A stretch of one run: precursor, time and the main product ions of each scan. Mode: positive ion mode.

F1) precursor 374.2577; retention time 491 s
MZ | intensity
81.0720 | 152
95.0874 | 122
121.1001 | 82
131.0014 | 179
137.1328 | 53
149.0119 | 287
167.0239 | 193
206.1261 | 73
245.2250 | 61
263.2351 | 58
319.1954 | 198
337.2053 | 1000
338.2049 | 142
355.2147 | 139

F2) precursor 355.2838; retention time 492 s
MZ | intensity
67.0557 | 71
81.0721 | 115
95.0853 | 106
109.1012 | 72
123.1164 | 60
133.1031 | 70
135.1164 | 69
147.1178 | 115
149.1326 | 69
161.1320 | 113
263.2369 | 107
317.1785 | 90
335.1877 | 133
355.2806 | 1000

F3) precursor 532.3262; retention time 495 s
MZ | intensity
369.3413 | 39
447.2760 | 76
474.2783 | 42
477.2267 | 31
489.2936 | 117
505.3107 | 413
506.3159 | 134
532.3236 | 1000

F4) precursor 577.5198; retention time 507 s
MZ | intensity
81.0708 | 68
95.0871 | 130
109.1020 | 120
121.0989 | 99
123.1148 | 89
163.1488 | 58
184.0737 | 77
239.2339 | 114
240.2393 | 58
265.2522 | 173
337.2025 | 67
504.3384 | 81
575.5070 | 87
577.5169 | 1000

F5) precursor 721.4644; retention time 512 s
MZ | intensity
155.0121 | 89
184.0720 | 90
239.2388 | 102
275.2007 | 303
313.2736 | 145
507.4043 | 1000
508.4098 | 367
547.4331 | 142
577.5204 | 248
578.5204 | 125
587.4689 | 499
588.4686 | 219
605.4767 | 211
606.4782 | 93

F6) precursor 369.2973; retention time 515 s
MZ | intensity
309.2779 | 646
310.2819 | 171
324.3237 | 50
366.3442 | 50
369.2966 | 1000

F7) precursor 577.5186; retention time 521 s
MZ | intensity
81.0708 | 118
85.1031 | 123
95.0868 | 105
97.1031 | 120
109.1023 | 110
111.1160 | 63
121.1037 | 61
123.1176 | 69
135.1185 | 140
184.0696 | 81
239.2346 | 179
265.2513 | 90
575.5032 | 128
577.5215 | 1000

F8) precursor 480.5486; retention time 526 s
MZ | intensity
71.0867 | 17
135.1154 | 16
187.1478 | 23
189.1626 | 24
256.3009 | 18
337.2741 | 23
480.5502 | 1000

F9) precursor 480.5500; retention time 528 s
MZ | intensity
479.3481 | 28
480.4413 | 18
480.5502 | 1000

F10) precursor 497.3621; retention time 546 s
MZ | intensity
119.0850 | 44
133.1027 | 50
147.1152 | 74
161.1334 | 37
175.1473 | 42
184.0725 | 66
189.1633 | 129
201.1639 | 122
203.1788 | 258
204.1807 | 36
215.1813 | 37
437.3414 | 67
494.5671 | 1000
495.5692 | 545

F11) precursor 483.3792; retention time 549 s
MZ | intensity
480.4738 | 34
480.5496 | 1000
481.3639 | 173
481.5534 | 454
483.3804 | 168

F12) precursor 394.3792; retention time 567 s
MZ | intensity
70.0678 | 68
320.3332 | 50
362.3525 | 344
363.3571 | 173
364.3544 | 34
394.3779 | 1000

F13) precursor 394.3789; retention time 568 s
MZ | intensity
70.0662 | 143
293.2894 | 38
320.3312 | 63
362.3546 | 385
363.3259 | 41
363.3582 | 134
394.3793 | 1000

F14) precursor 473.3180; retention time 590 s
MZ | intensity
249.0683 | 217
250.0674 | 58
305.1286 | 498
306.1297 | 52
361.1935 | 1000
362.1946 | 239
417.2520 | 266

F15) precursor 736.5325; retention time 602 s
MZ | intensity
184.0732 | 1000
185.0768 | 42
306.2790 | 283
307.2810 | 41
736.5334 | 158

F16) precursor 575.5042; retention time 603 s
MZ | intensity
81.0703 | 88
95.0873 | 161
107.0847 | 75
109.1019 | 91
121.1010 | 85
123.1190 | 79
135.1178 | 102
137.1331 | 81
239.2312 | 110
261.2213 | 66
263.2380 | 96
558.4912 | 96
573.4868 | 97
575.5025 | 1000

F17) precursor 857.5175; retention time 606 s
MZ | intensity
184.0732 | 325
283.0184 | 1000
284.0203 | 74
575.5027 | 187
576.5054 | 81
577.5132 | 46
597.4802 | 52
599.5030 | 279
600.5061 | 136
601.5104 | 32
857.5141 | 283

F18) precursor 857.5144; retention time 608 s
MZ | intensity
184.0723 | 307
283.0186 | 1000
284.0207 | 57
575.5027 | 184
576.5067 | 81
597.4830 | 55
599.5031 | 219
600.5069 | 76
857.5161 | 285

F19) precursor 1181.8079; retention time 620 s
MZ | intensity
146.9824 | 88
184.0729 | 1000
185.0775 | 59
597.4841 | 36
619.4689 | 97
620.4716 | 54
743.4617 | 154
744.4625 | 67
780.5541 | 407
781.5542 | 190
782.5565 | 60
802.5351 | 550
803.5382 | 311
804.5391 | 71

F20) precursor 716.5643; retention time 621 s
MZ | intensity
184.0729 | 342
252.2687 | 219
264.2688 | 1000
265.2700 | 163
282.2797 | 126
506.4914 | 145
518.4918 | 212
519.4981 | 102
520.5082 | 51
536.5032 | 216
537.4958 | 66
577.5239 | 48
698.5579 | 105
699.5637 | 77

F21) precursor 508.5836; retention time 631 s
MZ | intensity
507.3360 | 47
508.5810 | 1000

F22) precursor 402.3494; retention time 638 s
MZ | intensity
108.0544 | 35
111.1165 | 38
136.0513 | 255
137.0590 | 1000
138.0663 | 393
149.0615 | 39
150.0676 | 172
151.0735 | 48
163.0749 | 149
164.0835 | 32
177.0901 | 708
178.0972 | 124
191.1056 | 46
402.3495 | 492

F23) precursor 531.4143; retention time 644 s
MZ | intensity
101.0714 | 1000
102.0754 | 43
167.0691 | 114
193.0880 | 56
217.1194 | 39
250.2520 | 88
262.2525 | 557
263.2553 | 96
277.1799 | 42
280.2605 | 102
431.3499 | 232
432.3590 | 125

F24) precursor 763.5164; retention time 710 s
MZ | intensity
97.0764 | 43
101.0719 | 1000
102.0737 | 81
102.1276 | 38
120.9670 | 47
164.0065 | 164
184.0719 | 580
185.0743 | 54
186.0756 | 43
599.4989 | 43
621.4877 | 86
622.4977 | 62
719.4615 | 74
760.5919 | 57

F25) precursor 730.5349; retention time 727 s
MZ | intensity
124.9989 | 48
184.0719 | 1000
185.0761 | 132
561.4821 | 121
562.4921 | 48
730.5370 | 83

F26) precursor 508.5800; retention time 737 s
MZ | intensity
508.5792 | 1000

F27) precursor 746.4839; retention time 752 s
MZ | intensity
148.9973 | 1000
184.0751 | 64
351.2123 | 162
465.2399 | 79
597.4844 | 221
598.4922 | 150
599.4971 | 58
605.5508 | 84
606.5558 | 54
619.4693 | 692
620.4723 | 209
621.4808 | 83
637.4767 | 55
746.4825 | 292

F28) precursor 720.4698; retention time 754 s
MZ | intensity
120.9664 | 142
123.1185 | 92
148.9939 | 166
183.0404 | 125
263.2413 | 165
337.2723 | 185
597.4901 | 491
598.4930 | 292
599.5031 | 1000
600.5083 | 245
621.4878 | 386
622.4821 | 180
623.4868 | 116
720.4695 | 133

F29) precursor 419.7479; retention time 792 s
MZ | intensity
86.0974 | 458
125.0005 | 703
153.0186 | 229
157.0160 | 238
163.0150 | 920
169.0151 | 219
171.0072 | 192
171.0311 | 229
174.9886 | 476
184.0728 | 1000
189.0049 | 581
191.0017 | 337
203.0194 | 201
337.1689 | 225

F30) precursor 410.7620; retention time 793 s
MZ | intensity
86.0977 | 56
124.9995 | 84
163.0150 | 115
184.0736 | 62
198.9671 | 36
216.9776 | 44
319.1945 | 175
320.2000 | 32
337.2048 | 1000
338.2085 | 208
339.2136 | 42
355.2154 | 165
356.2185 | 35

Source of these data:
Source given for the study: food metagenome
Mass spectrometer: maXis
Preparation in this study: Global FoodOmics ethanol extraction; C18 reversed-phase UHPLC; Bruker maXis Impact QTOF, positive polarity data-dependent LC-MS/MS.
This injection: food type: Lima_beans_dry_cooked_NS_as_to_fat_added_in_cooking; material: baby lima beans; extract: ethanol; method: C18 RP-UHPLC, positive mode, Bruker maXis Impact; setting: food
Data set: GFOP - Food subset - Ion Identity Networking
